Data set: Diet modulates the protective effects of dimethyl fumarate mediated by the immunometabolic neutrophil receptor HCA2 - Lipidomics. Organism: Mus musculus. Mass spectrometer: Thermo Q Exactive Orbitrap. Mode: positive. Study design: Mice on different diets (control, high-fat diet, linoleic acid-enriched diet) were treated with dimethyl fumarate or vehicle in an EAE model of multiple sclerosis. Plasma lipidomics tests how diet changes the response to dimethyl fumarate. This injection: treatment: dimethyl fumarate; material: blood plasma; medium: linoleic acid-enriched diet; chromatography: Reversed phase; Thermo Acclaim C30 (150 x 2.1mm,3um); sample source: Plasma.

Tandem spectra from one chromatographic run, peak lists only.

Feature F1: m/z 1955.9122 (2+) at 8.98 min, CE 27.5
782.572:100 804.555:48 621.485:45 745.486:37 783.573:26 805.562:25 622.494:20 746.486:20 1564.138:17 830.565:15 754.538:13 1565.139:13 780.551:11 1540.117:11 1055.167:10 806.555:10 1898.518:9 647.501:9 2200.430:9 597.496:8 488.688:8 808.578:8 598.491:8 772.504:7 462.538:7 782.978:7

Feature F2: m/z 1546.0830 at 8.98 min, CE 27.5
184.074:100 621.486:27 745.478:11 804.558:6 146.982:6 782.578:4 125.000:3 185.077:2 974.869:2 808.062:2

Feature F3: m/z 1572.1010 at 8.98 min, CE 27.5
184.074:100 647.504:12 771.503:3 125.000:3 782.577:3 830.582:2

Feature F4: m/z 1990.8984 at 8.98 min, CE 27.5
621.488:100 745.482:38 804.553:36 647.503:30 622.491:29 146.982:24 184.074:21 746.483:15 771.496:13 198.090:10 830.581:10 648.508:10 599.509:10 805.557:9 313.274:6 625.515:4 489.241:4 1237.744:3 706.319:3 644.214:3 772.508:3 723.884:3 559.122:3 456.712:2 451.119:2 268.208:2 386.151:2

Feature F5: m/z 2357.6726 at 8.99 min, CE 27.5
184.074:100 621.489:85 745.479:41 804.554:37 622.494:25 647.506:18 746.489:17 805.558:17 198.090:13 597.493:9 830.570:8 648.506:8 571.472:7 771.494:7 599.507:7 2206.593:6 695.465:6 1667.375:6 1715.402:6 831.581:5 489.241:5 747.491:5 820.513:5 635.223:4 341.781:4 185.078:3 162.162:3

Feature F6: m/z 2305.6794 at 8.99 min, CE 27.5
184.074:100 1093.529:12 804.557:11 1638.851:11 1200.794:11 1341.192:10 931.530:10 1312.012:9 1294.823:9 782.566:9 433.033:9 563.483:9 278.441:6 159.155:5 183.113:5

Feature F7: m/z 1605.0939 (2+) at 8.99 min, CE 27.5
526.332:100 647.501:65 621.484:55 1636.899:33 1911.778:33 1085.176:30 654.366:28 429.935:24

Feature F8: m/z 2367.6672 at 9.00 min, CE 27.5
184.074:100 621.486:43 745.481:20 804.552:12 830.562:11 622.491:11 2125.290:8 1825.312:8 647.508:8 1225.853:7 496.076:7 198.089:6 858.176:6 185.078:5 387.379:5 290.245:5 317.794:5

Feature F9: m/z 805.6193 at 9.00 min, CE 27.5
184.074:100 622.491:98 146.982:89 86.097:47 621.488:16 746.485:12 600.511:11 313.274:8 314.279:5 147.986:5 91.951:4 87.100:4 490.241:3 81.070:3 71.073:3 95.086:2 489.237:2 57.070:2 71.086:2

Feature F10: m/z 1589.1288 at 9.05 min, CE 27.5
184.074:100 647.504:43 146.982:32 597.487:29 648.505:26 598.491:13 721.480:12 771.498:11 830.562:10 772.503:9 780.548:9 575.509:7 831.580:7 198.090:6 722.488:6 781.561:6 621.491:5 576.510:5 125.000:5 622.496:4 339.293:3 647.602:3 626.530:2 597.564:2 519.579:2 185.077:2

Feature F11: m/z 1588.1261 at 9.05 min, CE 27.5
647.504:100 184.074:91 597.487:71 146.982:53 780.555:35 721.482:35 771.498:33 830.568:23 575.506:19 621.487:12 622.491:11 198.089:9 339.288:6 625.526:5 746.494:5 847.539:4 747.503:4 365.916:3 206.946:3 305.806:3 147.505:3 126.711:2

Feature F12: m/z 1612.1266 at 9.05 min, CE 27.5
647.507:100 621.493:73 184.074:60 745.482:48 146.982:37 771.497:34 830.571:34 804.556:30 415.233:26 261.631:24 216.289:20 192.096:18 129.991:14 145.992:14 131.379:14 133.043:14 131.683:13

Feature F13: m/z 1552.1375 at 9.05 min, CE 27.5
184.074:100 597.485:13 146.982:13 780.558:10 721.486:9 598.494:7 621.488:7 575.508:6 198.090:5 185.077:4 622.493:4 125.000:4 745.490:4 722.488:3 758.568:3 502.334:3 576.515:3 647.505:3 781.560:2 526.333:2 1129.637:2 782.563:2 768.772:2

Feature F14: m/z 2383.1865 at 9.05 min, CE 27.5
184.073:100 647.503:90 830.580:59 1063.944:54 621.491:52 597.491:51 458.898:47 2111.950:46 783.211:43 469.606:38 375.393:38 190.883:37 292.984:30

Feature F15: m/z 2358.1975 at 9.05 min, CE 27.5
184.074:100 597.488:80 647.503:78 621.486:72 780.556:69 830.572:58 198.089:48 771.495:47 721.479:47 745.483:34 804.551:32 622.494:24 575.510:22 1740.648:21 1468.344:19 402.508:18 457.683:18 640.906:18 566.472:17 404.859:17 449.894:15 269.549:15

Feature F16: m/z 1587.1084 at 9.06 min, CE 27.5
184.074:100 1293.311:41 621.491:39 1343.820:38 745.482:37 780.558:32 331.430:27 327.411:23 212.649:21 153.640:15

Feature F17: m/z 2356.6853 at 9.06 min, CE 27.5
184.074:100 1920.693:37 1060.051:33 1062.343:32 747.116:31 424.005:30 478.338:29 330.177:25 332.488:24 255.915:22 255.476:21 198.088:21

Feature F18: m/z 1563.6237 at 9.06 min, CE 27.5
184.074:100 597.489:12 146.982:11 598.489:7 621.490:6 721.481:6 780.557:5 622.490:5 782.576:4 781.561:4 575.509:4 198.090:3 647.505:3 746.492:3 722.485:3 804.549:3 125.000:3 745.482:2

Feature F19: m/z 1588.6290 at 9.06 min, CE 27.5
647.503:100 184.074:78 597.486:60 146.982:59 721.481:44 771.497:33 780.558:32 830.575:22 648.509:15 575.508:13 805.365:8 380.405:6 315.143:6 251.982:6 198.089:5 187.082:5 155.677:4 112.663:4 139.396:4 113.171:3

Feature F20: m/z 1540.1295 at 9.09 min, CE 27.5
184.074:100 125.000:3

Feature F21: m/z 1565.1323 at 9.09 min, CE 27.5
184.074:100 185.078:4 125.000:3

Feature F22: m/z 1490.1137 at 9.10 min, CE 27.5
184.074:100 125.000:3 758.571:2

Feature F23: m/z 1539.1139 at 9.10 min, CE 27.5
184.074:100 146.982:64 597.487:61 598.491:40 721.480:29 780.555:26 722.483:20 575.505:19 781.557:17 576.509:11 198.090:9 125.000:3 465.238:3 621.480:2 758.565:2

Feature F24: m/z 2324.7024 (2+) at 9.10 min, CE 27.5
758.571:100 780.545:44 808.584:38 781.557:34 597.489:34 759.570:27 721.479:24 598.491:21 1566.144:20 782.570:14 1516.128:12 722.480:11 809.589:10 575.510:9 784.592:8 1567.151:8 3605.751:7 806.580:7 771.493:7 1568.076:6 2068.972:6 1517.133:6 599.495:6 747.489:6 576.508:5 348.579:5 377.588:5 542.163:4

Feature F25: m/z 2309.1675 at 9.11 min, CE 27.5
184.074:100 597.487:54 780.556:40 721.480:30 722.483:14 575.510:14 621.491:12 781.554:12 598.492:12 198.090:11 804.553:8 758.577:7 622.494:6 745.480:6 185.077:5 856.107:4 1014.623:3 939.332:3 759.576:3 276.395:3 210.597:3 411.967:3 249.431:2 236.413:2

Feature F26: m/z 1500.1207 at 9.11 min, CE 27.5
184.074:100 125.000:4

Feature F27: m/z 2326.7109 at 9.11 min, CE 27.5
184.074:100 185.077:6 758.575:6 759.577:4 198.089:3

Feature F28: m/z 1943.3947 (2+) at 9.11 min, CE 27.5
780.554:100 597.487:76 721.480:63 781.558:41 598.490:34 647.504:25 722.478:21 830.572:19 575.506:19 771.496:15 831.586:12 648.504:9 1539.104:8 782.568:7 1509.479:6 723.479:6 893.263:6 1114.521:6 334.022:5

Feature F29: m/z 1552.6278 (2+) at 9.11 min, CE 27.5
780.552:100 597.487:94 721.485:81 781.555:38 830.573:38 758.579:35 598.491:33 647.504:31 722.485:25 575.507:25 771.496:22 502.334:17 776.924:17 623.504:17 924.733:16 1054.846:15 599.497:13 251.925:10

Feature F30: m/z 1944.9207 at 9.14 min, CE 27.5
184.074:100 597.484:18 575.506:17 146.982:13 598.493:11 502.332:11 721.476:9 722.494:8 780.557:8 198.090:6 747.500:5 520.135:4 687.211:4 291.064:4 499.382:4 296.663:3 185.078:3 167.078:3 145.876:2 153.973:2 146.991:2

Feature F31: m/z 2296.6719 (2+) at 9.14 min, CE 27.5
780.554:100 597.487:51 721.480:50 781.557:23 598.491:10 722.486:10 575.507:10 1538.110:8 1539.130:5 772.589:3 576.510:2

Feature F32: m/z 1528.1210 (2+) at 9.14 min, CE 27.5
780.552:100 597.487:83 721.480:64 781.556:58 758.569:48 502.331:44 598.491:36 722.482:30 575.507:22 759.579:21 478.328:19 1528.104:15 1148.846:11 576.512:11 503.335:10 1020.716:8 772.585:7 782.564:7 770.578:6 1539.119:5 1517.158:5 597.579:5 599.495:5 1036.776:5 758.695:4 604.772:3 443.257:3 507.709:3

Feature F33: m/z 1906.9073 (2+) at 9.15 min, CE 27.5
780.554:100 597.487:61 721.480:57 758.570:54 781.557:34 722.483:20 598.491:19 575.508:18 759.580:14 1538.111:8 1539.116:8 502.332:8 782.567:7 772.584:7 1516.118:6 1528.128:6 576.505:5 478.327:4 1517.124:4 1148.845:4 3698.102:4 1747.141:4 1527.102:4 679.796:3 483.659:3 909.284:3

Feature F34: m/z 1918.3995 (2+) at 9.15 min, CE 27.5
780.554:100 597.488:78 721.481:60 781.556:46 598.490:30 722.485:25 575.504:16 782.560:8 1538.124:6 576.508:6 723.492:4 772.594:4 1539.118:4 599.498:3 1540.121:3 721.350:2 598.577:2

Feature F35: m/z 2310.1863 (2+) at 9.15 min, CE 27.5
780.553:100 721.481:58 597.487:55 781.557:42 598.494:21 722.484:20 575.504:14 806.574:13 623.501:11 747.501:10 782.560:9 807.568:6 621.492:6 772.590:6 1538.106:6 1539.093:4 624.506:4 723.497:4 576.510:4 758.573:4 1565.166:3 1564.103:3 1436.902:3 804.546:3 1215.718:3 507.956:3 759.597:2 599.499:2

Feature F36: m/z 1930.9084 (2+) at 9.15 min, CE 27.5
780.553:100 597.487:73 721.480:66 781.556:36 598.492:21 575.506:21 722.483:20 806.569:18 623.499:16 747.491:15 758.573:9 807.582:8 576.512:7 621.491:7 748.505:7 782.554:5 2625.272:5 624.510:5 2200.426:4 804.555:4 746.496:4 618.952:4

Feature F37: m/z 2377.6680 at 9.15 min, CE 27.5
184.074:100 758.576:11 2284.567:6 1479.435:5 1121.173:5 1146.938:5 890.768:4 488.532:4 1023.487:4 743.119:4 543.451:4 452.164:4 454.159:3 185.077:3 223.194:3 225.028:3 181.660:3

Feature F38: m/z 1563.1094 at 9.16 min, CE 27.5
184.073:100 621.490:22 721.482:19 146.982:17 597.488:16 761.330:12 570.385:12 780.550:11 686.001:11 313.128:10 358.596:9 232.044:9 276.090:8 141.683:7 109.632:5

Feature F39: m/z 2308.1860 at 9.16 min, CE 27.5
184.074:100 597.489:79 721.478:55 502.332:47 780.548:45 198.089:44 575.502:37 478.331:30 1659.890:25 861.518:21 777.546:21 1688.145:21 724.113:19 881.236:18 450.896:16 310.719:14 266.850:13 212.754:12

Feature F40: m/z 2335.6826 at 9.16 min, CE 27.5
184.074:100 597.489:96 780.555:62 598.497:57 647.505:38 721.485:37 781.557:32 1904.060:31 567.738:25 634.790:24 420.768:22 359.402:19 385.965:18 394.379:18 315.710:18 198.090:17 177.352:17 302.675:16 174.811:13 176.019:13

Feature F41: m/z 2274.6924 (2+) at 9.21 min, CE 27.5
758.571:100 759.575:25 1516.142:20 1517.121:12 772.598:6 3549.345:3 4069.557:3 1986.871:3 2460.693:3 1074.237:3 674.703:2 496.339:2

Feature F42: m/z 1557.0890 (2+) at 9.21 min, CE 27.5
502.331:100 1177.825:47 1557.099:33 478.330:30 1178.335:25 503.336:22 812.495:17 1164.820:16 1177.318:14 575.505:13 504.343:13 680.245:11 1165.319:10 936.488:8 479.336:7 838.506:7 1853.277:6 813.499:6 877.570:6 1094.759:6 1164.313:6 518.230:5 1093.742:5 576.508:5 758.573:5 1068.726:5 995.571:4 443.258:4

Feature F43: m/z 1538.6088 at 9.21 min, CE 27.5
597.487:100 146.982:75 721.480:52 780.554:47 575.505:29 598.490:13 184.074:9 198.090:8 781.556:8 722.483:7 576.506:4 465.240:4

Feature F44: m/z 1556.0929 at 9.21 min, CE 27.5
184.074:100 502.331:61 198.089:32 478.330:22 575.503:10 503.337:9 812.495:8 680.251:8 504.342:8 146.982:7 185.076:6 780.551:6 903.612:6 443.263:5 984.644:5 125.000:4 198.074:4 686.562:4 262.410:4 346.853:4 244.150:4 161.777:3 193.982:3 143.576:3 190.061:3 119.087:2

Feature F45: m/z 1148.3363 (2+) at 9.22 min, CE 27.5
184.074:100 780.557:25 1543.459:21 1170.645:21 1089.908:19 1000.063:18 590.794:17 323.368:15 173.734:12 206.856:11

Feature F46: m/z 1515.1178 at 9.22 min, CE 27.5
184.074:100 758.572:4 125.000:3

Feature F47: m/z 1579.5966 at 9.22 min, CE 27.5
184.074:100 575.504:15 502.334:13 198.090:9 844.157:7 601.523:5 185.076:5 476.192:5 146.982:5 123.922:3 109.101:3 125.000:3

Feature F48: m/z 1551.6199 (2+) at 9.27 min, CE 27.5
597.487:100 780.554:96 721.481:70 623.503:33 806.568:32 781.557:27 747.496:25 575.506:24 598.492:20 722.482:17 601.521:9 807.578:8 624.511:6 576.510:4 748.504:4 465.238:4 721.352:3 782.569:3 524.311:2 1072.894:2 1538.124:2

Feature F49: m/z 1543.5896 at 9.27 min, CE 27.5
184.074:100 185.077:6 125.000:4

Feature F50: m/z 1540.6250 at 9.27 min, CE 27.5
184.074:100 146.982:4 125.000:4 597.488:3 198.090:2 782.571:2 598.491:2

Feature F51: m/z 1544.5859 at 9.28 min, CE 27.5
184.074:100 185.077:12 125.000:3 186.078:3
